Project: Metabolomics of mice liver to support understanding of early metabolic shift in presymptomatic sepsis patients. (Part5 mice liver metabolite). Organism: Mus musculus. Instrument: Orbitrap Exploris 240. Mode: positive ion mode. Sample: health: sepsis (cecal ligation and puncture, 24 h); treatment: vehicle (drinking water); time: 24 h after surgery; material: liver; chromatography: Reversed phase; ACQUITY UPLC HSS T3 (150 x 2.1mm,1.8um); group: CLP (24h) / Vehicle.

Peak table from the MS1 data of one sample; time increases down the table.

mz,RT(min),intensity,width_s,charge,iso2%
308.161,6.33,1.7e5,3,-,-
72.081,6.33,1.5e5,5,-,-
409.208,6.33,1.4e5,3,-,-
187.097,6.33,1.2e5,5,-,-
109.065,6.33,9.5e4,5,-,-
266.148,6.33,9.2e4,3,-,-
204.123,6.33,8.6e4,5,-,-
259.105,6.34,4.5e5,3,-,-
601.854,6.34,4.2e5,3,2,-
183.102,6.34,3.6e5,6,-,-
379.711,6.34,3.5e5,3,-,-
239.137,6.34,2.4e5,5,-,-
120.081,6.34,2.2e5,3,-,-
602.992,6.34,1.5e5,3,-,-
199.144,6.34,1.4e5,3,-,-
295.165,6.34,1.1e5,3,-,-
468.287,6.34,1.1e5,3,-,-
152.020,6.34,8.8e4,3,-,-
613.347,6.34,7.5e4,3,-,-
360.202,6.35,8.2e5,3,1,-
318.191,6.35,7.5e5,3,-,-
458.309,6.35,1.9e5,2,-,-
158.096,6.35,9.8e4,94,-,-
696.372,6.36,4.5e5,3,3,-
726.894,6.36,3.0e5,3,2,-
560.362,6.36,2.8e5,3,3,-
678.339,6.36,2.3e5,3,2,-
418.265,6.36,2.3e5,4,-,-
172.133,6.36,2.0e5,5,-,-
467.734,6.36,1.9e5,2,-,-
436.237,6.36,1.8e5,3,2,-
452.255,6.36,1.6e5,3,2,-
659.383,6.36,1.6e5,3,-,-
452.562,6.36,1.4e5,3,-,-
450.749,6.36,1.1e5,3,-,-
503.325,6.37,2.3e5,3,-,-
627.591,6.37,2.0e5,3,-,-
252.166,6.37,1.8e5,3,-,-
537.327,6.37,1.8e5,3,2,-
441.264,6.37,1.7e5,3,-,-
332.207,6.37,1.7e5,3,-,-
346.180,6.37,1.6e5,3,-,-
627.339,6.37,1.5e5,3,-,-
761.726,6.37,1.4e5,3,-,-
261.144,6.37,1.3e5,3,-,-
225.110,6.37,1.3e5,6,-,-
505.322,6.37,8.2e4,3,-,-
595.341,6.37,7.9e4,3,-,-
287.081,6.37,7.4e4,3,-,-
691.353,6.38,5.1e5,3,1,-
416.213,6.38,3.6e5,3,-,-
265.155,6.38,3.6e5,3,-,-
654.786,6.38,2.2e5,3,1,-
717.683,6.38,1.3e5,3,3,-
665.713,6.38,1.2e5,3,-,-
357.171,6.38,9.9e4,3,-,-
762.396,6.38,9.2e4,3,-,-
540.663,6.39,3.9e5,3,3,-
253.164,6.39,3.8e5,3,-,-
393.745,6.39,2.6e5,3,-,-
784.689,6.39,1.6e5,3,-,-
188.152,6.39,1.5e5,3,-,-
102.091,6.39,1.3e5,21,-,-
634.649,6.39,1.2e5,3,-,-
199.096,6.39,7.1e4,10,-,-
628.154,6.41,1.5e5,3,-,-
784.941,6.41,1.3e5,3,-,-
627.954,6.41,1.3e5,3,-,-
531.319,6.41,1.1e5,3,-,-
628.356,6.41,9.3e4,3,-,-
120.081,6.42,6.0e5,3,-,-
487.266,6.42,4.8e5,3,2,-
278.233,6.42,1.2e5,4,-,-
211.144,6.42,8.8e4,3,-,-
402.233,6.43,6.1e5,3,-,-
306.145,6.43,3.6e5,3,-,-
263.142,6.43,2.4e5,3,-,-
302.207,6.43,1.7e5,5,-,-
387.260,6.43,1.4e5,3,-,-
324.189,6.43,1.2e5,4,-,-
544.788,6.44,2.7e5,3,-,-
482.764,6.44,2.3e5,3,-,-
524.598,6.44,2.0e5,3,3,-
374.239,6.44,1.2e5,3,-,-
430.209,6.44,8.6e4,3,-,-
736.075,6.44,7.2e4,3,-,-
105.033,6.45,5.8e5,3,-,-
180.065,6.45,5.6e5,3,-,-
295.165,6.45,5.6e5,3,1,-
632.011,6.45,4.1e5,3,3,-
202.180,6.45,2.6e5,3,-,-
512.300,6.45,2.4e5,3,3,-
390.203,6.45,2.0e5,2,-,-
781.449,6.45,1.8e5,3,-,-
491.254,6.45,1.6e5,3,-,-
279.134,6.45,1.3e5,3,-,-
81.070,6.45,1.1e5,5,-,-
686.389,6.45,1.1e5,2,-,-
613.330,6.45,9.8e4,3,-,-
742.421,6.45,9.7e4,2,-,-
